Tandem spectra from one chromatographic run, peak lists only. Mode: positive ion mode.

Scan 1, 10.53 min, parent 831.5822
413.268:100 441.300:70 442.302:22 421.328:17 437.307:14 414.274:13 488.479:11 828.544:10 286.019:9 301.144:9 149.122:9 107.968:9 439.284:9 218.925:9 816.478:9 413.174:9 415.276:8 417.462:8

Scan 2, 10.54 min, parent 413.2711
413.265:100 301.149:18 399.353:8 400.125:6 266.130:5 236.220:5 128.149:5 390.754:5 226.959:5 255.190:5 256.843:5 411.281:5 410.493:4 255.228:4 410.240:4 111.045:4 149.130:4 163.112:4

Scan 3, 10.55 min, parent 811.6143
421.329:100 413.265:47 535.265:44 422.329:17 534.258:14 414.270:11 536.269:10 415.276:9 301.141:5 302.140:5 337.859:4 444.309:4 423.337:4 497.468:4 146.125:4 107.968:4 71.889:4 309.903:4

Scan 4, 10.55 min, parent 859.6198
441.295:100 442.302:40 421.328:17 320.857:10 463.360:10 462.335:10 461.349:9 437.302:9 466.537:8 445.342:8 316.177:8 422.328:7 457.280:6 482.320:6 443.312:6 857.745:6 115.948:5 225.169:5

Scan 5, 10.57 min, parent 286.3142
284.295:100 258.245:54 284.330:45 129.006:34 217.883:31 131.852:28 124.861:25 188.803:25 117.923:25 182.889:23 257.235:23 279.898:23 284.744:22

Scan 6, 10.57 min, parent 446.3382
446.334:100 293.170:64 141.014:45 243.939:30 294.171:26 443.314:15 226.946:15 314.203:12 444.306:12 308.901:12 444.417:12 206.102:11 377.267:11 128.957:11 186.804:11 241.208:11 294.856:11 348.874:11

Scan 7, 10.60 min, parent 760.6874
421.327:100 422.335:33 226.954:13 423.340:10 362.342:9 158.968:9 482.221:8 700.756:7 340.356:7 466.805:7 197.092:7 523.616:7 266.716:7 120.873:6 362.919:6 626.357:6 174.152:6 117.052:6

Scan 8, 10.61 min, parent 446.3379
446.334:100 293.173:96 141.017:48 443.302:17 294.173:17 403.113:9 300.040:8 427.305:8 174.935:7 107.873:7 438.152:7 444.192:7 225.086:6 242.926:6 146.058:6 147.046:6 392.137:6 116.055:6

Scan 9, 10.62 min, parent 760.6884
421.326:100 422.331:22 226.944:20 522.615:18 756.527:17 216.918:16 423.332:16 739.639:13 262.194:12 280.142:12 192.100:11 241.085:11 274.831:11 441.307:11 131.086:11 341.347:11 697.046:11 530.795:11

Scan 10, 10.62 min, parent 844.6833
421.328:100 445.326:61 422.331:56 442.301:18 441.296:16 423.335:15 446.332:14 141.016:13 443.315:13 508.585:13 293.173:12 449.337:11 427.247:11 226.952:8 294.176:7 503.246:7 340.381:7 383.070:6

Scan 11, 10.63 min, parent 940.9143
522.594:100 523.603:41 226.947:20 495.576:18 524.603:17 430.916:14 421.328:14 445.332:13 158.966:12 193.088:10 456.197:10 586.255:10 887.559:10 251.134:10 523.370:9 443.215:9 123.110:8 244.172:8

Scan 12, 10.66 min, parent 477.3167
228.230:100 474.828:85 273.134:67 467.510:58 475.365:56 251.731:54 95.082:46 431.355:46 128.955:45 176.955:45 245.228:45 256.299:44 438.294:43 196.999:42 261.190:42 308.220:42 270.310:41 411.222:39

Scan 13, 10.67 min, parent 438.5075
438.502:100 371.164:22 436.279:22 345.163:17 389.273:17 435.344:16 315.156:14 359.859:14 344.857:13 327.258:12 360.323:12 390.417:12 212.245:12 401.900:12 420.438:11 434.473:11 435.472:11 362.954:11

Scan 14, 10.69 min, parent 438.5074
438.501:100 435.346:23 436.350:17 214.253:11 371.151:11 315.149:10 302.233:9 91.918:8 245.177:8 312.223:8 388.209:8 309.665:7 179.147:7 346.814:7 398.316:7 195.140:7 416.505:7 425.795:7

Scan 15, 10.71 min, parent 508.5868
441.294:100 468.205:74 470.195:49 167.959:36 442.298:33 242.285:32 116.050:32 306.888:31 471.196:30 339.122:29 468.254:27 78.912:26 226.949:24 440.161:24 89.914:23 469.202:22 157.057:21 150.114:21

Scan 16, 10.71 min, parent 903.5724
903.562:100 538.252:32 625.267:32 504.242:27 566.250:24 626.272:23 565.247:22 537.245:22 607.259:20 430.923:19 226.951:17 539.256:17 581.261:13 567.244:12 362.922:12 456.839:10 608.243:10 503.239:10

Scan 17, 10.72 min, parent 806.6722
441.299:100 442.298:24 388.358:21 226.950:12 389.350:11 438.502:7 315.158:6 439.500:6 159.086:5 393.114:5 352.896:4 146.120:4 587.788:4 187.068:4 524.349:4 748.498:4 380.348:4 286.142:4

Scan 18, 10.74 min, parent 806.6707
441.298:100 442.298:30 388.353:23 438.499:18 443.293:14 439.500:13 226.949:12 389.361:10 103.930:8 413.261:7 158.969:7 265.213:7 423.925:6 142.021:6 295.203:6 318.205:6 362.930:6 443.343:6

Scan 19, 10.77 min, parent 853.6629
435.342:100 441.297:76 158.961:24 436.344:23 421.333:13 433.330:13 340.865:12 442.301:11 243.949:11 437.345:11 580.913:10 443.294:10 634.896:9 284.821:9 192.997:9 456.324:9 133.112:9 175.098:9

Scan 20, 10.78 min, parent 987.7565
987.744:100 733.525:29 226.956:28 921.703:14 95.115:12 441.304:11 734.534:11 855.852:11 353.248:11 311.260:11 964.739:11 453.866:11 158.971:10 402.278:10 508.578:10 239.249:9 248.918:9 842.697:9

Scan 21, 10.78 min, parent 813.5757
535.267:100 813.575:68 536.270:37 534.256:27 226.954:21 184.886:17 811.512:16 421.328:16 537.286:14 533.250:13 538.259:12 503.528:12 430.907:12 215.177:11 189.148:11 535.352:11 415.282:10 437.776:10

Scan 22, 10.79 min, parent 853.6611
435.344:100 441.297:75 436.348:42 442.304:19 226.955:16 421.329:11 437.349:10 438.506:10 447.915:10 851.573:8 354.907:7 435.183:7 438.381:7 852.056:6 44.911:6 224.149:6 319.157:6 440.295:6

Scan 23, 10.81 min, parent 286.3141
286.312:100 284.293:26 284.323:26 257.252:12 266.288:11 169.965:9 138.158:8 268.317:7 283.724:7 283.335:7 216.921:6

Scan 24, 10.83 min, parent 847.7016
435.344:100 436.343:24 437.332:10 845.657:9 508.573:9 407.456:8 683.424:8 432.284:7 439.881:7 438.492:7 450.319:7 844.551:7 166.069:6 259.135:6 369.236:6 509.591:6 129.074:6 430.910:6

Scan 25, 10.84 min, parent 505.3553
435.346:100 503.319:86 502.484:60 175.963:59 228.106:50 116.051:49 371.164:48 503.809:48 284.334:45 463.413:44 193.199:43 359.133:43 185.889:42 410.180:42 463.354:42 161.090:41 320.870:41 497.859:41

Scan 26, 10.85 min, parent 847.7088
435.346:100 436.346:36 441.297:12 430.920:10 437.354:9 226.955:8 845.669:8 362.920:7 371.158:7 509.586:7 625.284:6 463.177:6 421.325:5 508.576:5 832.681:5 475.938:5 490.528:5 846.034:5

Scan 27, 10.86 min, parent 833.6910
435.344:100 421.326:76 436.350:62 226.955:33 422.329:33 437.335:26 494.557:26 438.508:17 525.293:15 441.302:13 413.268:13 344.896:12 558.258:12 216.920:11 495.590:11 355.852:11 352.911:11 367.216:10

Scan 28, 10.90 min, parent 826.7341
435.345:100 414.371:75 415.374:36 436.347:25 438.506:23 439.509:9 437.342:6 226.953:5 441.303:4 252.879:4 414.240:4 416.378:4 216.916:4 70.991:4 413.266:4 143.016:3 411.487:3 410.475:3

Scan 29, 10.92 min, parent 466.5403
466.536:100 463.380:8 314.913:7 124.051:7 135.122:6 257.278:6 160.110:5 464.782:5 170.152:5 198.177:5 317.276:5 338.284:5 395.205:5 405.330:5 431.789:5 167.084:5 220.991:5 366.390:5

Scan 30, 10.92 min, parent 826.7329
435.345:100 414.368:92 436.352:34 438.501:26 415.375:21 437.352:10 413.259:8 823.553:8 442.296:7 548.274:7 293.710:7 409.186:7 224.242:6 417.398:6 435.261:6 655.395:6 465.799:6 434.112:6

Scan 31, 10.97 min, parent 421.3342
421.331:100 149.023:15 281.161:9 243.945:7 165.112:6 419.406:5 182.986:5 353.009:5 288.221:5 184.995:5 381.315:5 383.172:5 141.017:5 282.168:4 236.919:4 198.093:4 307.114:4 273.055:4

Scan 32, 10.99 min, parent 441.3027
441.299:100 439.507:95 438.504:77 439.363:16 438.374:6 186.226:6 231.998:6 437.190:6 229.033:5 315.158:5 428.105:5 439.159:5 291.358:5 170.968:5 121.133:5 199.117:5 214.253:5 215.035:5

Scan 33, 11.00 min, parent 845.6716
435.345:100 845.664:44 414.363:17 455.297:15 226.945:14 436.344:13 480.545:13 565.254:12 413.262:12 494.554:12 301.212:11 413.793:11 295.186:10 172.084:10 212.118:10 372.165:10 321.181:10 503.254:10

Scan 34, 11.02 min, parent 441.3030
438.501:100 439.504:77 441.299:63 371.167:13 439.409:9 439.371:8 403.046:5 438.341:5 214.252:5 107.970:5 438.269:5 133.101:5 215.143:4 119.033:4 345.104:4 334.182:4 220.116:4 339.317:4

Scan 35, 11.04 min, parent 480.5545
480.551:100 312.090:13 441.309:11 242.283:8 314.081:7 256.297:7 266.100:7 278.099:7 256.267:7 140.142:6 280.095:5 443.316:5 152.941:5 478.251:5 414.369:4 169.998:4 264.093:4 133.087:4

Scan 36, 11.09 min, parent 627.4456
341.209:100 342.212:22 309.217:11 625.450:6 584.508:5 310.221:4 624.456:4 226.953:4 623.846:4 583.448:3 354.333:3 153.069:3 624.640:3

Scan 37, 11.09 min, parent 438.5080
438.502:100 435.345:14 436.344:9 335.802:3 90.925:3 228.761:3 425.874:3 198.965:3 436.289:2 327.243:2 397.375:2 371.164:2 429.520:2 244.293:2 244.271:2 315.314:2 356.111:2 328.742:2

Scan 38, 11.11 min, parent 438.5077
436.342:100 435.338:97 214.251:34 242.279:27 341.117:20 436.175:20 335.757:19 88.922:18 407.687:18 422.033:18 91.057:18 227.132:18 371.155:18 188.185:17 274.819:17 173.131:15 184.893:15 218.017:15

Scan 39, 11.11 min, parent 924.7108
394.345:100 475.295:33 395.347:30 363.171:23 419.234:21 476.295:16 924.701:11 393.335:6 364.169:6 396.352:6 322.254:5 868.622:4 226.951:3

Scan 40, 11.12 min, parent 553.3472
497.277:100 498.276:38 441.216:17 550.623:11 499.279:9 497.339:6 553.350:5 498.168:5 91.063:5 121.099:5 551.622:4 183.114:4 426.205:4 394.336:4 497.450:4 220.067:4 455.264:4 199.144:4

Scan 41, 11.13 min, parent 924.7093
394.346:100 363.172:35 475.297:29 395.350:24 419.233:22 924.699:8 476.299:8 396.353:7 364.172:7 307.109:5 420.239:5 226.953:3 421.239:3 868.629:3

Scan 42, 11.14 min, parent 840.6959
394.344:100 395.350:53 226.952:45 362.925:17 447.344:12 634.866:9 361.835:9 447.375:8 445.366:8 449.356:8 837.709:8 150.126:8 254.869:7 369.886:7 563.276:7 278.159:7 237.224:7 158.964:7

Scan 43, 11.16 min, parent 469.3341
394.404:100 172.151:91 402.440:89 329.247:77 352.873:59 431.405:58 439.300:58 319.178:57 119.101:53 234.077:53 389.439:52 395.425:52 324.204:49 413.897:49 330.227:48 360.337:48 467.427:48 116.075:47

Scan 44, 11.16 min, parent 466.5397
154.100:100 144.179:78 411.911:77 204.123:74 396.438:74 341.249:72 177.140:71 463.448:71 173.144:69 172.152:68 428.133:68 463.478:68 464.455:68 464.485:68 446.421:66 226.990:63 334.208:63 349.144:63

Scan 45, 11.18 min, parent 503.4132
501.437:100 207.136:93 500.612:91 184.922:77 417.305:65 247.927:64 485.430:63 173.157:62 208.138:62 186.924:58 212.252:57 353.317:56 162.968:54 219.245:54 303.883:54 444.420:54 182.822:53 185.916:53

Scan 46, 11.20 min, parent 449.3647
243.981:100 149.049:58 225.133:57 393.169:57 224.900:56 417.494:54 282.125:52 447.418:52 169.117:51 233.257:51 385.238:51 174.965:49 428.456:49 179.027:48 223.158:48 225.166:48 389.382:46 141.185:44

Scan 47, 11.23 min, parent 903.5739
538.344:100 226.993:92 625.370:89 537.342:62 566.352:54 607.363:51 565.338:48 539.358:45 623.409:42 626.376:41 521.328:41 394.421:35 504.333:31 563.357:31 606.353:28 426.522:27 900.785:27 901.812:27

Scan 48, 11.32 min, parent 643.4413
643.435:100 357.204:42 390.250:18 309.219:12 641.480:8 358.208:7 257.150:6 640.457:5 226.954:5 310.218:5 391.252:4 145.102:4 354.390:3 372.164:3 105.068:3 492.078:3 603.668:3 136.116:3

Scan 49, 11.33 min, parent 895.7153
449.360:100 450.362:19 469.327:17 466.554:17 539.239:11 451.368:9 466.528:8 465.335:7 623.292:7 893.570:6 337.243:6 410.790:6 394.356:6 466.334:6 170.861:5 295.189:5 494.559:5 135.000:5

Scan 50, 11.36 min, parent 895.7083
449.437:100 450.438:28 451.442:20 469.407:19 226.987:13 158.990:11 171.221:10 397.388:9 539.340:8 263.181:8 471.422:8 517.434:8 320.939:8 330.338:8 512.331:8 393.379:7 892.825:7 95.077:7

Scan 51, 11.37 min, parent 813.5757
535.360:100 536.363:58 534.349:57 449.434:37 539.355:21 537.336:16 621.525:16 450.443:13 520.335:12 389.342:12 462.313:12 435.322:11 132.103:11 275.240:11 323.218:11 284.221:11 307.232:11 368.340:11

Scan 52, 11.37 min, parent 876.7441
449.436:100 450.442:30 873.726:19 872.714:13 593.363:11 451.438:10 594.381:9 534.347:6 337.294:5 508.656:4 303.243:4 592.371:4 503.337:4 113.077:4 452.453:4 217.136:4 326.374:4 445.312:4

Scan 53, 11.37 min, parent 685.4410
682.443:100 682.489:91 683.688:74 544.988:67 171.059:61 449.261:60 174.962:59 159.111:57 226.999:57 638.993:55 683.608:55 358.275:53 678.549:53 188.191:52 372.235:52 641.440:51 646.431:51 308.353:50

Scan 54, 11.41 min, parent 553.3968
313.290:100 314.291:32 263.288:13 551.598:11 550.812:9 312.280:8 498.447:6 315.286:5 512.920:5 398.311:5 397.108:5 551.411:5 276.760:4 305.669:4 535.432:4 551.805:4 145.157:4 454.774:4

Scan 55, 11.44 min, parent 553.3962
313.234:100 550.718:21 314.239:19 551.724:17 551.457:11 497.360:11 312.225:9 492.440:9 349.049:8 83.113:8 204.168:8 313.093:8 264.241:7 487.853:7 461.454:7 436.433:7 116.913:6 140.166:6

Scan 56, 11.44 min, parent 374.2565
342.273:100 99.044:98 181.119:97 129.090:89 261.183:85 314.239:77 119.105:76 139.072:76 160.117:76 213.768:76 166.095:74 236.264:73 134.132:71 143.117:71 105.086:69 183.147:69 96.097:68 140.076:68

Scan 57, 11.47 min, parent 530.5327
226.988:100 158.990:55 254.147:51 528.629:46 191.140:43 450.718:41 264.018:40 228.993:37 274.244:37 491.371:36 392.456:35 465.315:35 332.991:33 453.401:33 173.164:32 212.194:32 243.980:32 253.153:32

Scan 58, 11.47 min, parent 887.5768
522.686:100 609.378:60 523.690:50 591.366:42 885.706:29 608.364:28 610.371:23 524.697:19 548.334:18 549.337:15 503.328:15 559.324:14 611.387:14 226.995:12 592.366:11 531.325:11 520.669:10 294.992:9

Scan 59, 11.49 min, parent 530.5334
191.169:100 253.194:63 227.029:62 159.012:45 192.170:40 528.607:39 329.358:36 439.901:33 309.944:28 363.049:28 204.160:26 345.286:26 132.127:26 158.168:25 509.608:25 196.196:24 233.204:24 263.176:24

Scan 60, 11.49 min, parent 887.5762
609.485:100 522.774:76 608.473:43 549.440:40 591.463:31 885.862:31 610.484:30 523.780:26 531.432:24 559.428:18 504.428:18 592.475:15 611.495:14 505.384:13 536.413:11 227.032:11 532.427:11 612.507:10

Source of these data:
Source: Cyanobacteria
Mass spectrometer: maXis
Study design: A collection of cyanobacterial samples (plate 31) analysed by LC-MS/MS on a maXis instrument for GNPS molecular networking. Runs are fractions or extracts of different cyanobacterial strains, with no designed comparison between conditions.
Method: maXis instrument
Title: Cyanobacterial collection Plate31
